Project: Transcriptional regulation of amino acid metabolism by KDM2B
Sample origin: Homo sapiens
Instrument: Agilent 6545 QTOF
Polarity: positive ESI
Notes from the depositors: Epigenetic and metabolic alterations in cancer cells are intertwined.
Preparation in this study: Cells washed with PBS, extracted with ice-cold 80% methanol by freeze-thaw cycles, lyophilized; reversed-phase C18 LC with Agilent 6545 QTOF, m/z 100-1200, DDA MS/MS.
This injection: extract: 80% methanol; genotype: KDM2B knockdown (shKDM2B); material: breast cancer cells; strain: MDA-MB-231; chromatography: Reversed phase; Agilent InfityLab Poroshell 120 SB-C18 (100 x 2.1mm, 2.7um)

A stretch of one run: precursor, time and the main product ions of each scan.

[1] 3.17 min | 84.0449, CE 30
strong (>30%): 84.0453
medium (5-30%): 56.0506
weak (<5%): 55.0551

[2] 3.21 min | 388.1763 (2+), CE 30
strong (>30%): 176.0913 263.1459
medium (5-30%): 71.6828 74.0608 86.0607 98.0606 110.0609 148.0614 158.0813 221.1233 246.1203 264.1488 600.2561
weak (<5%): 84.0446 140.0716 147.0770 543.1676 582.2584

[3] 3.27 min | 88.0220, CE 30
strong (>30%): 70.0661
medium (5-30%): 72.9986
weak (<5%): 56.0506 69.0706

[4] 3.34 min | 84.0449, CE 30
strong (>30%): 84.0453
medium (5-30%): 56.0506
weak (<5%): 55.0551

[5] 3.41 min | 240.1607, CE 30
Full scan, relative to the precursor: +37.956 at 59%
strong (>30%): 55.0555 57.0708 58.0659 59.0502 67.0546 95.0862 105.0337 117.8342 163.0752

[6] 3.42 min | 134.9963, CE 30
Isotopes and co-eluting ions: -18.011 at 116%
strong (>30%): 84.9604 91.0551 95.0493 107.0501

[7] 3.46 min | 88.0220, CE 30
strong (>30%): 70.0661
medium (5-30%): 69.0707 72.9987
weak (<5%): 56.0506

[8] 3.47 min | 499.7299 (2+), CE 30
strong (>30%): 84.0812 110.0717 129.1024
medium (5-30%): 71.3656 102.0561 227.0661 244.0931 267.1092 369.1787 382.1381 399.1593 411.8351 487.2174 499.7236 600.2967 609.2679 699.9876 737.3584

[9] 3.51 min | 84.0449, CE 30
strong (>30%): 84.0453
medium (5-30%): 56.0506
weak (<5%): 55.0551 69.8834

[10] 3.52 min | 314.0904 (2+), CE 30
strong (>30%): 84.0453 90.0555 130.0507 231.0440
medium (5-30%): 69.5462 76.0401 91.0551 140.0166 144.0654 179.0492 191.0482 199.0714 235.0221 243.0439 249.0353 308.0896 322.1058 369.0926

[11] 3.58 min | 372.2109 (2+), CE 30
strong (>30%): 60.0566 70.0657 175.1181 372.2120
medium (5-30%): 57.0708 70.3177 71.0863 112.0874 116.0709 117.0736 158.0926 225.1697 357.2285 363.6976 474.2353 569.3016 570.3060 587.3145

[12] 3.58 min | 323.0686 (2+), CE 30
strong (>30%): 84.0454 130.0494
medium (5-30%): 76.0400 131.0453 142.0499 145.0611 162.0217 179.0489 209.0054 210.0120 231.0445 257.0787 266.9933 339.0532 387.0452
weak (<5%): 105.9783 202.0399 263.0124

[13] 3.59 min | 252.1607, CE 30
strong (>30%): 98.9843
medium (5-30%): 64.9127 69.0706 84.8788 116.1445 121.8770 165.0544 186.2033 197.1173 223.8935 224.0747

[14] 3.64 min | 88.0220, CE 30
strong (>30%): 70.0661
medium (5-30%): 69.0707 72.9987
weak (<5%): 56.0505

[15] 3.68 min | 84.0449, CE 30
strong (>30%): 84.0453
medium (5-30%): 56.0506
weak (<5%): 55.0552

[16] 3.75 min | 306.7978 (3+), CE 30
strong (>30%): 69.7911 84.0811 102.0551 104.0534 110.0718 129.1023 130.0494 148.0597 155.5698 289.0476 338.1308 363.1842
medium (5-30%): 74.0070 186.0226 216.1353 243.0439 285.4644 310.0992

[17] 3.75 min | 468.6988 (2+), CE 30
strong (>30%): 69.6277 129.1022
medium (5-30%): 84.0813 102.0561 110.0721 130.0494 148.0614 191.0856 216.1353 219.0824 276.1561 292.1390 327.6651 356.1396 359.6651 428.1922 436.6953 579.2320

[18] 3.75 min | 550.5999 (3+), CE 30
strong (>30%): 129.1029 136.0624 159.1120
medium (5-30%): 114.0910 124.6439 130.0494 147.0770 174.6618 183.6111 194.6574 225.6963 240.1342 378.8997 451.9900 1024.9248 1128.0531 1317.6331 1322.1812

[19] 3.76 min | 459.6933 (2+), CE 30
strong (>30%): 84.0811 129.1021
medium (5-30%): 102.0551 104.0534 110.0718 130.0508 148.0597 166.2556 198.1238 216.1353 243.0871 264.6055 278.6054 282.6538 310.0940 327.6651 364.3819 680.5534

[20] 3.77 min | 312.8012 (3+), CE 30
strong (>30%): 70.9177 84.0454 91.0553 102.0551 129.1023 149.0231
medium (5-30%): 85.0414 112.8893 146.5742 213.1232 281.9520 292.1390 341.3380 363.1842 402.4010 458.2705 598.5151 634.0624

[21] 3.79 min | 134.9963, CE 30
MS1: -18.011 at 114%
strong (>30%): 84.9604 91.0551 95.0501 107.0503
medium (5-30%): 83.9264

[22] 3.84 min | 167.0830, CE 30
strong (>30%): 120.0811
medium (5-30%): 121.0845
weak (<5%): 131.0495

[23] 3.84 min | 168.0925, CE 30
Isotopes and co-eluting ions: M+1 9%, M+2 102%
strong (>30%): 121.0843
medium (5-30%): 120.0809 122.0876
weak (<5%): 132.0524

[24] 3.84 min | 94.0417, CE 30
strong (>30%): 53.0394 91.0551 94.0421
medium (5-30%): 51.0240 66.0474 67.0551 77.0396

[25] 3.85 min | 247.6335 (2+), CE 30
strong (>30%): 72.0817 118.0869 120.0811 129.1022
medium (5-30%): 84.0812 90.0554 121.0844 130.0507 184.0979 230.1014 240.1344 347.1899
weak (<5%): 69.9484 102.0554 103.0550 201.0866 311.1688

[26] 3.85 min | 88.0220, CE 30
strong (>30%): 70.0662
medium (5-30%): 69.0706 72.9988
weak (<5%): 56.0506

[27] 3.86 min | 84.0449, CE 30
strong (>30%): 84.0453
medium (5-30%): 56.0506
weak (<5%): 55.0551

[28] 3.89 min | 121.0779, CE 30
strong (>30%): 103.0550
medium (5-30%): 91.0551 93.0707 104.0574

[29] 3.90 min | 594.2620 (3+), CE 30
strong (>30%): 181.0614 217.0818 245.0762 346.0887
medium (5-30%): 129.1023 136.0623 152.0570 187.1078 199.0714 218.0831 231.0610 263.0852 462.8828 489.2637 546.7753 561.9130 768.8497 1092.5483

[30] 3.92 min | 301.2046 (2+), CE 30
strong (>30%): 129.1024
medium (5-30%): 57.0704 70.0656 71.0862 72.0817 84.0812 90.0555 110.0729 125.0302 153.2196 174.2095 213.9697 224.8849 228.1703 228.6221 239.8909 264.1814 317.2220

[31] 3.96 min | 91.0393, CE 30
strong (>30%): 72.0816
medium (5-30%): 70.0662 73.0851
weak (<5%): 59.0308 72.9378

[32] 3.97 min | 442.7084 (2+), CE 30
strong (>30%): 84.0812 110.0717 285.1215
medium (5-30%): 72.1299 129.1021 251.1510 359.1158 398.2080 470.1845 487.2174 572.3005 600.2967 756.3074
weak (<5%): 101.1074 111.0742 166.0626 601.3023 875.4164

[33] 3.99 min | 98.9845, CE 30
strong (>30%): 98.9844
weak (<5%): 53.0394 55.0551 56.0502 57.0345 57.9356 58.0659 70.0662 71.0501 82.0296 83.0136

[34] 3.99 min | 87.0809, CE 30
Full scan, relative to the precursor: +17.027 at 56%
strong (>30%): 69.0707 70.0662
medium (5-30%): 72.9986 87.0813
weak (<5%): 56.0502 68.0503

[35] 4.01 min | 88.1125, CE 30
strong (>30%): 70.0661
medium (5-30%): 72.9987
weak (<5%): 56.0506 72.0450

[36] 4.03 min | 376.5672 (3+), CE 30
strong (>30%): 84.0818 86.0968 129.1021 358.7092 716.3987
medium (5-30%): 143.1186 171.1130 308.1818 359.2063 404.2589 532.3250 615.3592 619.3495 620.3643 717.4004 815.4824
weak (<5%): 299.2075 507.8077

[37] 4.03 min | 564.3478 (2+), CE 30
strong (>30%): 129.1022 716.3993 886.5095
medium (5-30%): 84.0812 210.1246 228.1339 242.1870 299.2054 313.2248 327.2046 358.7093 412.2952 507.8093 615.3666 717.3982 815.4803 816.4680 887.5095

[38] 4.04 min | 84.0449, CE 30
strong (>30%): 84.0453
medium (5-30%): 56.0506
weak (<5%): 55.0551 69.9495

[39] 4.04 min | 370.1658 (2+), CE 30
strong (>30%): 74.0607 86.0607 176.0914 263.1453 564.2465 565.2377
medium (5-30%): 70.0662 79.6475 98.0606 110.0609 117.0736 129.0550 158.0813 221.1233 223.2435 246.1203 522.2183 547.2122

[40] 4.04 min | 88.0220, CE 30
strong (>30%): 70.0661
medium (5-30%): 69.0706 72.9988
weak (<5%): 56.0505

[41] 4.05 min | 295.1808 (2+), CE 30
strong (>30%): 84.0811 86.0969 120.0660 159.0771 357.2131 442.3051
medium (5-30%): 72.0816 74.0606 102.0551 124.0403 141.0656 179.1109 187.0714 329.2173 358.2139 403.2898 443.3041 470.3006

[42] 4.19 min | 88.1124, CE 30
strong (>30%): 70.0661
medium (5-30%): 72.9987
weak (<5%): 56.0505

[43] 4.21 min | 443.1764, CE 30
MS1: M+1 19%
strong (>30%): 70.0661 245.1123
medium (5-30%): 152.0569 227.1018
weak (<5%): 246.1166 250.1198

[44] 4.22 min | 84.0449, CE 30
strong (>30%): 84.0453
medium (5-30%): 56.0506
weak (<5%): 55.0551 69.9489

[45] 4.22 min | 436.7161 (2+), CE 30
strong (>30%): 136.0758 576.3227
medium (5-30%): 84.0818 120.0809 129.1023 287.1507 297.1104 304.1774 356.2034 356.6992 361.1891 370.1960 370.6971 436.7126 448.2314 465.2554 577.3345
weak (<5%): 134.0453

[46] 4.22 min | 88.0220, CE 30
strong (>30%): 70.0661
medium (5-30%): 69.0707 72.9987
weak (<5%): 56.0502

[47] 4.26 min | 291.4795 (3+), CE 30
strong (>30%): 120.0811 136.0762
medium (5-30%): 70.0662 72.1304 88.0401 112.0870 129.1023 134.0453 250.0711 282.6673 287.1507 429.2531

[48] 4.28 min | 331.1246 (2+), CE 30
strong (>30%): 56.0503 98.9844 243.0874 338.1311
medium (5-30%): 60.0451 61.0116 70.2340 104.0533 106.0508 110.0718 169.5675 176.9902 211.0871 232.6078 243.5875 299.1242 310.0992 356.1396

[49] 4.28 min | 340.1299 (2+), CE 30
strong (>30%): 56.0501 60.0451 74.0607 106.0507 220.0912 292.1390
medium (5-30%): 98.7793 104.0534 110.0718 204.0763 209.6143 220.5941 241.6127 267.1258 274.1302 276.1344 356.1396 375.1780

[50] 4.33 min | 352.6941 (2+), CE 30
strong (>30%): 74.0608 86.0970 134.0453 357.2129 442.3065
medium (5-30%): 84.0813 88.0402 116.0341 141.0656 159.0777 179.1100 217.0816 235.0940 272.1780 443.3032 470.2992 543.3500 571.3438

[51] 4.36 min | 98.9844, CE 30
strong (>30%): 98.9844
weak (<5%): 55.0551 56.0502 70.0662 71.0498 72.0451 81.0706 82.0296 83.0136

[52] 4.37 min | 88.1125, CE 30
strong (>30%): 70.0661
medium (5-30%): 72.9987
weak (<5%): 56.0505

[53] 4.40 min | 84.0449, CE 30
strong (>30%): 84.0453
medium (5-30%): 56.0506
weak (<5%): 55.0551 69.9495 71.9530

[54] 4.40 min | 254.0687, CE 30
strong (>30%): 190.0700
medium (5-30%): 70.9364 98.9844 144.0654 161.0969 166.0528
weak (<5%): 56.0506 102.0551 191.0756

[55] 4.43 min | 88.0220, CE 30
strong (>30%): 70.0661
medium (5-30%): 69.0706 72.9988
weak (<5%): 56.0506

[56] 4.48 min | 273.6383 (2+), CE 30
strong (>30%): 86.0969 187.0907 209.1169 273.6408 304.1620
medium (5-30%): 56.0506 74.0070 104.0534 119.0273 157.1336 159.0947 161.0927 175.1203 185.1283 209.6200 244.1148 286.1519 417.2464

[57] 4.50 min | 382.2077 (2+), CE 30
strong (>30%): 70.4976 120.0808
medium (5-30%): 70.7825 84.0454 130.0494 147.0770 152.6474 153.4213 165.1027 199.0155 270.7693 300.8193 668.8685 674.5983

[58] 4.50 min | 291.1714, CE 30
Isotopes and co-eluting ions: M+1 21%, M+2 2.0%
strong (>30%): 228.1044 246.1161
medium (5-30%): 157.0682 173.0788 185.0973 186.0922 210.0921 227.1070 229.1081 245.1199 254.0985 276.0778
weak (<5%): 129.0731 202.1080 230.1013 247.1194

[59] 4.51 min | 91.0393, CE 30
strong (>30%): 72.0816
medium (5-30%): 70.0662 73.0851

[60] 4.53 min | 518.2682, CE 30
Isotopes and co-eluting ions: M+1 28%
strong (>30%): 210.0923 228.1042
medium (5-30%): 129.1023 186.0925 202.1080 209.0983 211.0958 227.1083 246.1166 276.0734 326.1571 338.1544 356.1715 437.1891 455.1977
weak (<5%): 187.1443 308.1455 454.2037

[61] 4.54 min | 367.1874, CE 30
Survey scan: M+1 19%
strong (>30%): 228.1049 246.1155 274.1087
medium (5-30%): 53.0145 62.0609 70.0662 84.0461 120.0811 142.1672 235.1076 245.1163 277.0987 287.7887 340.8242 348.6920

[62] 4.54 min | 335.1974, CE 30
strong (>30%): 90.0554 184.0982 202.1080 228.1049 271.1119 272.1069 290.1443
medium (5-30%): 78.0519 96.0119 111.9566 173.0983 201.0737 214.7735 230.1013 254.1024

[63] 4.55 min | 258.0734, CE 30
strong (>30%): 86.0977 164.0214 199.1114 218.0710
medium (5-30%): 126.9332

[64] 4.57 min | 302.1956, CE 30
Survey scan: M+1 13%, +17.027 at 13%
strong (>30%): 102.0923 302.1948
medium (5-30%): 62.0609 123.1166
weak (<5%): 128.1064

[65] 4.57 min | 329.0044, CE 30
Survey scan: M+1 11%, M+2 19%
strong (>30%): 98.9844
medium (5-30%): 174.9932
weak (<5%): 70.0662 176.9902 178.0873 268.1307

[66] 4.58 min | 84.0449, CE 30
strong (>30%): 84.0453
medium (5-30%): 56.0506
weak (<5%): 55.0551

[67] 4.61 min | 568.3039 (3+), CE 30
strong (>30%): 129.1024 186.1237 225.0993 1067.5289 1068.5308 1180.5951
medium (5-30%): 130.0860 147.1125 152.0819 173.1285 207.0871 234.1429 523.3065 529.6306 683.3741 783.4301 831.4974 1616.0416

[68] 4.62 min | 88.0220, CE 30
strong (>30%): 70.0661
medium (5-30%): 69.0706 72.9987
weak (<5%): 56.0507

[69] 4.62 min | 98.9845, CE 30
strong (>30%): 98.9844
weak (<5%): 52.0646 55.0551 56.0506 58.0298 70.0662 71.0498 72.0451 81.0706 82.0296 83.0136

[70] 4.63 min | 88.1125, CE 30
strong (>30%): 70.0661
medium (5-30%): 72.9987

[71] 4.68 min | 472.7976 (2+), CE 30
strong (>30%): 70.3574 72.0816 86.0969 185.1641 213.1587 434.2379 562.3329 633.3683 732.4320 733.4431
medium (5-30%): 129.1023 317.1898 366.7220 423.2601 563.3306 631.3906 634.3654 875.4164

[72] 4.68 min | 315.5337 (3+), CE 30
strong (>30%): 72.0816 86.0968 185.1637 434.2383
medium (5-30%): 69.0706 84.0819 93.0375 108.5779 129.1023 171.1131 173.1307 202.0971 281.6693 366.7220 525.9506 562.3302 633.3665 634.3654

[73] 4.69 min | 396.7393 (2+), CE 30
strong (>30%): 84.0818 110.0716 129.1023 156.0777
medium (5-30%): 70.0662 71.8004 72.0817 82.3717 161.5513 202.7965 211.1423 214.6750 255.1467 282.1811 310.2131 465.2820 470.5522 491.2818

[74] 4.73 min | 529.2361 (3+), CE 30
strong (>30%): 129.1030
medium (5-30%): 130.0860 140.9547 147.0584 166.5650 250.0935 280.8997 296.9526 335.6500 376.9208 456.9150 477.2347 708.3346 863.6705 1260.4554
